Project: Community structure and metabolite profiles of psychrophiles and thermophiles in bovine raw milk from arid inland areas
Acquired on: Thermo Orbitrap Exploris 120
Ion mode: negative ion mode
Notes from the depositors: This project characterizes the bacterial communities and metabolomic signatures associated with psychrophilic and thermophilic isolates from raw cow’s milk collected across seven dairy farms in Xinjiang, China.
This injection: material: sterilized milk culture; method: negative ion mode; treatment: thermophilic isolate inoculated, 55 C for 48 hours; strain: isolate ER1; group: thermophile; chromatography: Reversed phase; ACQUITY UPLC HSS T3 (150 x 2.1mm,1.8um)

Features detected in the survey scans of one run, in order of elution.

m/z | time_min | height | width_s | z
701.6134 | 7.01 | 1.8e5 | 10 | -
598.5060 | 7.01 | 1.5e5 | 23 | -
520.1777 | 7.01 | 1.5e5 | 22 | -
132.9003 | 7.01 | 1.5e5 | 2 | -
511.0966 | 7.01 | 1.4e5 | 10 | -
577.3182 | 7.01 | 1.4e5 | 3 | -
580.3396 | 7.01 | 1.4e5 | 1 | -
674.3969 | 7.01 | 1.3e5 | 5 | -
519.0674 | 7.01 | 1.0e5 | 2 | -
161.0456 | 7.01 | 1.4e5 | 5 | -
702.5105 | 7.01 | 1.3e5 | 16 | -
437.4364 | 7.01 | 1.2e5 | 5 | -
569.3674 | 7.01 | 9.9e4 | 2 | -
811.6249 | 7.02 | 1.2e5 | 2 | -
213.9640 | 7.02 | 1.1e5 | 1 | -
470.2136 | 7.02 | 1.3e5 | 3 | -
750.5372 | 7.02 | 1.2e5 | 2 | -
439.1051 | 7.02 | 1.0e5 | 3 | -
641.2001 | 7.03 | 1.8e5 | 7 | -
498.2817 | 7.03 | 1.8e5 | 4 | -
622.1915 | 7.03 | 1.4e5 | 2 | -
671.0829 | 7.03 | 1.1e5 | 2 | -
712.4875 | 7.03 | 1.8e5 | 19 | -
719.3541 | 7.03 | 1.4e5 | 3 | -
770.5234 | 7.03 | 1.4e5 | 7 | -
256.2365 | 7.03 | 1.2e5 | 2 | -
410.2469 | 7.04 | 1.2e5 | 3 | -
588.3286 | 7.04 | 9.7e4 | 2 | -
487.2509 | 7.04 | 1.8e5 | 5 | -
480.3601 | 7.04 | 1.7e5 | 5 | -
576.1859 | 7.04 | 1.5e5 | 18 | -
701.5130 | 7.04 | 1.4e5 | 2 | -
767.5078 | 7.04 | 1.2e5 | 2 | -
662.2786 | 7.04 | 1.2e5 | 1 | -
769.5147 | 7.04 | 1.1e5 | 2 | -
368.9767 | 7.05 | 1.4e5 | 7 | -
719.6159 | 7.05 | 1.3e5 | 2 | -
910.1205 | 7.05 | 1.0e5 | 3 | -
433.2627 | 7.05 | 1.7e5 | 6 | -
710.4707 | 7.05 | 1.6e5 | 3 | -
726.1552 | 7.05 | 1.4e5 | 9 | -
664.3059 | 7.05 | 1.4e5 | 1 | -
234.8201 | 7.05 | 1.1e5 | 1 | -
803.5647 | 7.05 | 8.6e4 | 2 | -
620.2770 | 7.06 | 1.7e5 | 2 | -
600.4312 | 7.06 | 1.6e5 | 2 | -
853.1835 | 7.06 | 1.5e5 | 2 | -
130.0875 | 7.06 | 1.3e5 | 10 | -
643.3721 | 7.06 | 1.3e5 | 3 | -
279.2332 | 7.06 | 1.4e5 | 10 | -
393.1955 | 7.06 | 1.3e5 | 2 | -
524.3337 | 7.07 | 1.7e5 | 25 | -
593.4339 | 7.07 | 1.4e5 | 1 | -
988.7740 | 7.07 | 1.4e5 | 28 | -
959.6181 | 7.07 | 1.4e5 | 2 | 1
563.3800 | 7.07 | 1.9e5 | 3 | -
873.5747 | 7.07 | 1.6e5 | 14 | -
311.2595 | 7.07 | 1.5e5 | 1 | -
845.6751 | 7.07 | 1.3e5 | 2 | -
862.5528 | 7.07 | 1.3e5 | 5 | -
657.1933 | 7.07 | 1.2e5 | 3 | -
703.2340 | 7.07 | 1.1e5 | 3 | -
903.5895 | 7.07 | 1.1e5 | 2 | -
718.4751 | 7.08 | 1.7e5 | 14 | -
506.4304 | 7.08 | 1.3e5 | 7 | -
954.5313 | 7.08 | 1.8e5 | 22 | -
640.2838 | 7.08 | 1.3e5 | 3 | -
216.8607 | 7.08 | 9.5e4 | 4 | -
632.1705 | 7.09 | 1.3e5 | 5 | -
449.1346 | 7.09 | 1.2e5 | 2 | -
834.6163 | 7.09 | 1.1e5 | 3 | -
905.5412 | 7.09 | 1.6e5 | 5 | -
789.1706 | 7.09 | 1.3e5 | 3 | -
743.5463 | 7.09 | 1.3e5 | 2 | -
743.6612 | 7.09 | 1.3e5 | 4 | -
112.9858 | 7.09 | 1.2e5 | 5 | -
929.7052 | 7.09 | 1.1e5 | 1 | -
458.8500 | 7.10 | 1.7e5 | 4 | -
704.3874 | 7.10 | 1.6e5 | 1 | -
930.6092 | 7.10 | 1.5e5 | 34 | -
423.1818 | 7.10 | 1.1e5 | 5 | -
746.6422 | 7.10 | 1.1e5 | 3 | -
588.4311 | 7.10 | 1.6e5 | 2 | -
710.6312 | 7.10 | 1.6e5 | 29 | -
651.4548 | 7.10 | 1.3e5 | 5 | -
976.7398 | 7.10 | 1.3e5 | 2 | -
137.8920 | 7.10 | 1.3e5 | 3 | -
722.5063 | 7.11 | 1.7e5 | 7 | -
447.0835 | 7.11 | 1.4e5 | 13 | -
974.1337 | 7.11 | 1.3e5 | 6 | -
777.3632 | 7.11 | 1.2e5 | 4 | -
584.4364 | 7.12 | 1.5e5 | 2 | -
881.6523 | 7.13 | 1.4e5 | 5 | -
845.6757 | 7.13 | 1.2e5 | 3 | -
719.4479 | 7.13 | 9.6e4 | 1 | -
300.2629 | 7.13 | 9.2e4 | 1 | -
745.3929 | 7.13 | 1.6e5 | 7 | -
649.4916 | 7.13 | 1.6e5 | 3 | -
459.3506 | 7.13 | 1.5e5 | 4 | -
616.5433 | 7.13 | 1.4e5 | 3 | -
446.2239 | 7.14 | 1.5e5 | 1 | -
714.5075 | 7.14 | 1.3e5 | 6 | -
954.5317 | 7.14 | 1.2e5 | 4 | -
134.8655 | 7.14 | 1.2e5 | 2 | -
682.5113 | 7.14 | 1.2e5 | 1 | -
520.1776 | 7.14 | 1.3e5 | 8 | -
885.7302 | 7.14 | 1.5e5 | 16 | -
587.2574 | 7.14 | 1.3e5 | 13 | -
785.3941 | 7.14 | 1.2e5 | 2 | -
311.1690 | 7.15 | 1.6e5 | 16 | -
853.1846 | 7.15 | 1.5e5 | 3 | -
902.5234 | 7.15 | 1.6e5 | 23 | -
697.4799 | 7.15 | 1.5e5 | 2 | -
716.5244 | 7.15 | 1.4e5 | 3 | -
778.3896 | 7.15 | 1.3e5 | 2 | -
764.5809 | 7.15 | 1.3e5 | 5 | -
474.3759 | 7.15 | 1.2e5 | 1 | -
697.2534 | 7.15 | 1.1e5 | 3 | -
601.5240 | 7.15 | 1.0e5 | 4 | -
701.5133 | 7.16 | 1.8e5 | 5 | -
795.5957 | 7.16 | 1.7e5 | 6 | -
733.3619 | 7.16 | 1.5e5 | 9 | -
509.1703 | 7.16 | 1.4e5 | 3 | -
716.5975 | 7.16 | 1.2e5 | 7 | -
820.4161 | 7.16 | 1.2e5 | 2 | -
895.2975 | 7.16 | 1.2e5 | 1 | -
703.2347 | 7.16 | 1.2e5 | 3 | -
683.5063 | 7.16 | 1.1e5 | 1 | -
811.6255 | 7.16 | 9.9e4 | 3 | -
187.0977 | 7.16 | 1.6e5 | 2 | -
736.5226 | 7.16 | 1.5e5 | 3 | -
785.5428 | 7.16 | 1.4e5 | 7 | -
905.5408 | 7.16 | 1.3e5 | 4 | -
588.3279 | 7.16 | 1.3e5 | 9 | -
719.6159 | 7.16 | 1.3e5 | 2 | -
879.5546 | 7.16 | 1.3e5 | 2 | -
100.9611 | 7.16 | 1.2e5 | 4 | -
720.6115 | 7.16 | 1.2e5 | 2 | -
125.9290 | 7.17 | 1.4e5 | 9 | -
161.9138 | 7.17 | 1.3e5 | 4 | -
529.3936 | 7.17 | 1.6e5 | 2 | -
620.2770 | 7.17 | 1.5e5 | 3 | -
657.1926 | 7.17 | 1.4e5 | 3 | -
735.9815 | 7.17 | 1.4e5 | 1 | -
311.2957 | 7.17 | 1.2e5 | 5 | -
796.3868 | 7.17 | 1.2e5 | 2 | -
405.0894 | 7.18 | 1.5e5 | 5 | -
716.3885 | 7.18 | 1.5e5 | 2 | -
373.2055 | 7.18 | 1.5e5 | 1 | -
766.5392 | 7.18 | 1.3e5 | 5 | -
719.3546 | 7.18 | 1.3e5 | 7 | -
112.9858 | 7.18 | 1.2e5 | 7 | -
713.6500 | 7.18 | 1.8e5 | 35 | -
716.1588 | 7.18 | 1.5e5 | 3 | -
623.2574 | 7.18 | 1.5e5 | 5 | -
966.2176 | 7.18 | 1.4e5 | 3 | -
701.1673 | 7.18 | 1.4e5 | 3 | -
101.9339 | 7.18 | 1.2e5 | 2 | -
382.3772 | 7.19 | 1.1e5 | 3 | -
887.7508 | 7.19 | 1.1e5 | 2 | -
697.4813 | 7.19 | 1.2e5 | 1 | -
493.0701 | 7.20 | 1.4e5 | 2 | -
866.5936 | 7.20 | 1.2e5 | 3 | -
644.4597 | 7.20 | 1.1e5 | 3 | -
703.4924 | 7.20 | 1.0e5 | 2 | -
387.2908 | 7.20 | 1.3e5 | 2 | -
507.3885 | 7.20 | 1.2e5 | 4 | -
130.0875 | 7.21 | 1.3e5 | 5 | -
663.5081 | 7.21 | 1.2e5 | 4 | -
398.3278 | 7.21 | 1.7e5 | 3 | -
495.3042 | 7.22 | 1.6e5 | 5 | -
742.6196 | 7.22 | 1.4e5 | 7 | -
641.1995 | 7.22 | 1.2e5 | 4 | -
662.2784 | 7.22 | 1.9e5 | 4 | -
814.5896 | 7.22 | 1.8e5 | 2 | -
368.9765 | 7.22 | 1.6e5 | 7 | -
779.2127 | 7.22 | 1.4e5 | 6 | -
161.0456 | 7.22 | 1.4e5 | 10 | -
575.1094 | 7.22 | 1.3e5 | 3 | -
772.0994 | 7.23 | 1.6e5 | 17 | -
213.9639 | 7.23 | 1.5e5 | 11 | -
764.5801 | 7.23 | 1.4e5 | 4 | -
913.7738 | 7.23 | 1.1e5 | 2 | -
279.2331 | 7.23 | 1.3e5 | 2 | -
974.1334 | 7.24 | 1.8e5 | 8 | -
606.2174 | 7.24 | 1.6e5 | 2 | -
778.3925 | 7.24 | 1.4e5 | 3 | -
877.2168 | 7.24 | 1.4e5 | 2 | -
406.3073 | 7.24 | 1.2e5 | 2 | -
587.2575 | 7.24 | 1.1e5 | 4 | -
941.7364 | 7.24 | 1.0e5 | 2 | -
284.2678 | 7.24 | 1.9e5 | 12 | -
160.9356 | 7.24 | 1.4e5 | 7 | -
719.3539 | 7.25 | 1.9e5 | 3 | -
494.3613 | 7.25 | 1.8e5 | 12 | -
956.5335 | 7.25 | 1.7e5 | 13 | 1
782.5729 | 7.25 | 1.6e5 | 6 | -
878.6561 | 7.25 | 1.6e5 | 5 | -
605.4463 | 7.25 | 1.4e5 | 3 | -
861.5500 | 7.25 | 1.4e5 | 7 | -
745.3911 | 7.25 | 1.3e5 | 5 | -
339.2331 | 7.25 | 1.3e5 | 2 | -
622.1918 | 7.25 | 1.7e5 | 16 | -
930.7779 | 7.25 | 1.6e5 | 28 | -
735.4796 | 7.25 | 1.5e5 | 7 | -
943.5680 | 7.25 | 1.4e5 | 5 | -
898.5663 | 7.25 | 1.4e5 | 2 | -
632.1707 | 7.25 | 1.2e5 | 4 | -
134.8654 | 7.25 | 1.2e5 | 5 | -
719.6162 | 7.25 | 1.1e5 | 3 | -
699.1341 | 7.25 | 1.1e5 | 2 | -
605.4785 | 7.25 | 1.6e5 | 6 | -
722.5067 | 7.25 | 1.6e5 | 15 | -
866.5920 | 7.25 | 1.3e5 | 3 | -
730.6488 | 7.26 | 1.8e5 | 36 | -
529.1802 | 7.26 | 1.5e5 | 2 | -
811.6258 | 7.26 | 1.4e5 | 3 | -
125.9290 | 7.26 | 1.3e5 | 4 | -
216.8470 | 7.26 | 1.3e5 | 3 | -
579.0346 | 7.26 | 1.2e5 | 3 | -
664.3941 | 7.26 | 1.5e5 | 1 | -
544.2804 | 7.26 | 1.2e5 | 3 | -
691.4984 | 7.26 | 1.2e5 | 3 | -
171.1028 | 7.27 | 1.8e5 | 3 | -
137.8920 | 7.27 | 1.7e5 | 13 | -
101.9339 | 7.27 | 1.2e5 | 3 | -
410.2234 | 7.27 | 1.1e5 | 11 | -
437.1077 | 7.27 | 1.8e5 | 7 | -
691.4000 | 7.27 | 1.6e5 | 2 | 2
837.3295 | 7.27 | 1.6e5 | 3 | -
783.5913 | 7.27 | 1.5e5 | 4 | -
858.6239 | 7.27 | 1.3e5 | 8 | -
903.5900 | 7.27 | 1.2e5 | 1 | -
746.6416 | 7.28 | 1.5e5 | 4 | -
511.0963 | 7.28 | 1.5e5 | 8 | -
356.3251 | 7.28 | 1.3e5 | 3 | -
647.1286 | 7.28 | 1.8e5 | 5 | -
902.2042 | 7.28 | 1.7e5 | 14 | -
957.7386 | 7.29 | 1.8e5 | 26 | -
585.2981 | 7.29 | 1.3e5 | 5 | -
325.2750 | 7.29 | 1.0e5 | 3 | -
213.9638 | 7.29 | 1.4e5 | 3 | -
464.1269 | 7.29 | 1.4e5 | 7 | -
531.4091 | 7.29 | 1.3e5 | 2 | -
873.5742 | 7.30 | 1.2e5 | 3 | -
579.1436 | 7.30 | 1.6e5 | 10 | -
611.1618 | 7.30 | 1.5e5 | 9 | -
771.5256 | 7.30 | 1.1e5 | 2 | -
716.5971 | 7.30 | 1.0e5 | 2 | -
686.6215 | 7.31 | 1.8e5 | 13 | -
756.5613 | 7.31 | 1.6e5 | 7 | -
632.1704 | 7.31 | 1.4e5 | 4 | -
662.1430 | 7.31 | 1.4e5 | 5 | -
588.3275 | 7.31 | 1.3e5 | 3 | -
915.6000 | 7.31 | 1.3e5 | 4 | -
936.7015 | 7.31 | 1.2e5 | 2 | -
930.7091 | 7.31 | 1.1e5 | 3 | -
458.8500 | 7.31 | 1.4e5 | 3 | -
631.3478 | 7.31 | 1.3e5 | 3 | -
700.1696 | 7.31 | 1.2e5 | 5 | -
754.3720 | 7.32 | 1.8e5 | 7 | -
910.1211 | 7.32 | 1.7e5 | 14 | -
714.3097 | 7.32 | 1.5e5 | 3 | -
279.2330 | 7.32 | 1.4e5 | 9 | -
161.9137 | 7.32 | 1.2e5 | 3 | -
508.3498 | 7.32 | 1.7e5 | 13 | -
545.4255 | 7.32 | 1.4e5 | 2 | -
437.2764 | 7.32 | 1.3e5 | 1 | -
643.3713 | 7.32 | 1.3e5 | 4 | -
561.4204 | 7.33 | 1.4e5 | 3 | -
455.2322 | 7.33 | 1.8e5 | 2 | -
225.0617 | 7.33 | 1.5e5 | 5 | -
955.7255 | 7.33 | 1.2e5 | 2 | -
343.8859 | 7.33 | 1.2e5 | 4 | -
664.3053 | 7.34 | 1.3e5 | 9 | -
886.7484 | 7.34 | 1.2e5 | 4 | -
587.2575 | 7.34 | 1.3e5 | 2 | -
635.4111 | 7.34 | 1.2e5 | 3 | -
201.0406 | 7.35 | 1.8e5 | 11 | -
349.2414 | 7.35 | 1.5e5 | 5 | -
719.3546 | 7.35 | 1.3e5 | 2 | -
382.3769 | 7.35 | 1.2e5 | 3 | -
410.2248 | 7.35 | 1.6e5 | 5 | -
697.4808 | 7.35 | 1.1e5 | 3 | -
130.0876 | 7.35 | 1.1e5 | 2 | -
511.0964 | 7.35 | 1.1e5 | 1 | -
782.4458 | 7.35 | 1.8e5 | 6 | -
793.2839 | 7.36 | 1.6e5 | 13 | -
640.2024 | 7.36 | 1.6e5 | 10 | -
742.5415 | 7.36 | 1.5e5 | 5 | -
579.0343 | 7.36 | 1.3e5 | 3 | -
664.3941 | 7.36 | 1.3e5 | 4 | -
949.4168 | 7.36 | 1.3e5 | 6 | -
520.1777 | 7.36 | 1.3e5 | 9 | -
509.4579 | 7.36 | 1.1e5 | 3 | -
424.4239 | 7.36 | 9.1e4 | 2 | -
771.5252 | 7.36 | 1.4e5 | 6 | -
784.5808 | 7.36 | 1.4e5 | 5 | -
356.3253 | 7.36 | 1.2e5 | 3 | -
653.0693 | 7.36 | 1.2e5 | 3 | -
641.1997 | 7.36 | 1.2e5 | 2 | -
720.6123 | 7.36 | 1.2e5 | 2 | -
936.7008 | 7.37 | 1.4e5 | 4 | -
405.0892 | 7.37 | 1.3e5 | 5 | -
746.5992 | 7.37 | 1.8e5 | 2 | -
426.2002 | 7.37 | 1.1e5 | 3 | -
311.1689 | 7.38 | 1.6e5 | 6 | -
611.3227 | 7.38 | 1.4e5 | 2 | -
875.5693 | 7.38 | 1.2e5 | 4 | -
632.4945 | 7.38 | 1.5e5 | 2 | -
941.7357 | 7.38 | 1.3e5 | 7 | -
777.3623 | 7.38 | 1.3e5 | 5 | -
719.3548 | 7.38 | 1.3e5 | 3 | -
735.9814 | 7.38 | 1.2e5 | 2 | -
710.6307 | 7.39 | 1.5e5 | 5 | -
652.5533 | 7.39 | 1.2e5 | 3 | -
353.3063 | 7.39 | 1.1e5 | 2 | -
955.7252 | 7.40 | 1.7e5 | 3 | -
532.1199 | 7.40 | 1.6e5 | 12 | -
408.1903 | 7.40 | 1.1e5 | 2 | -
823.3681 | 7.40 | 1.0e5 | 2 | -
569.3671 | 7.40 | 1.0e5 | 5 | -
701.4183 | 7.40 | 1.5e5 | 8 | -
117.9327 | 7.40 | 1.3e5 | 1 | -
933.6030 | 7.40 | 1.2e5 | 2 | -
961.6134 | 7.40 | 1.2e5 | 4 | -
735.6115 | 7.40 | 1.2e5 | 2 | -
821.5636 | 7.41 | 1.7e5 | 3 | -
719.6166 | 7.41 | 1.5e5 | 6 | -
774.1791 | 7.41 | 1.4e5 | 3 | -
745.3917 | 7.41 | 1.2e5 | 5 | -
697.4823 | 7.41 | 1.2e5 | 2 | -
943.5671 | 7.41 | 1.6e5 | 9 | 1
751.5058 | 7.41 | 1.5e5 | 2 | -
327.1123 | 7.41 | 1.4e5 | 9 | -
544.2807 | 7.41 | 1.4e5 | 5 | -
716.5971 | 7.41 | 1.3e5 | 6 | -
115.9208 | 7.41 | 1.1e5 | 5 | -
710.4692 | 7.42 | 1.5e5 | 2 | -
873.5723 | 7.42 | 1.4e5 | 4 | -
664.3941 | 7.43 | 1.4e5 | 4 | -
988.7726 | 7.43 | 1.3e5 | 4 | -
930.6100 | 7.44 | 1.3e5 | 4 | -
682.5115 | 7.45 | 1.3e5 | 5 | -
240.0594 | 7.45 | 1.2e5 | 2 | -
838.1908 | 7.45 | 1.2e5 | 2 | -
691.4982 | 7.45 | 1.1e5 | 4 | -
239.0669 | 7.45 | 9.2e4 | 3 | -
898.5642 | 7.45 | 8.9e4 | 2 | -
913.7738 | 7.45 | 1.5e5 | 7 | -
591.4650 | 7.45 | 1.4e5 | 7 | -
499.4372 | 7.45 | 1.4e5 | 3 | -
777.3629 | 7.45 | 1.2e5 | 2 | -
631.3479 | 7.45 | 1.2e5 | 2 | -
114.9369 | 7.45 | 1.1e5 | 4 | -
778.5593 | 7.45 | 1.1e5 | 2 | -
160.9356 | 7.46 | 1.4e5 | 3 | -
780.2130 | 7.46 | 1.3e5 | 3 | -
936.7022 | 7.47 | 1.4e5 | 2 | -
730.6483 | 7.47 | 1.1e5 | 1 | -
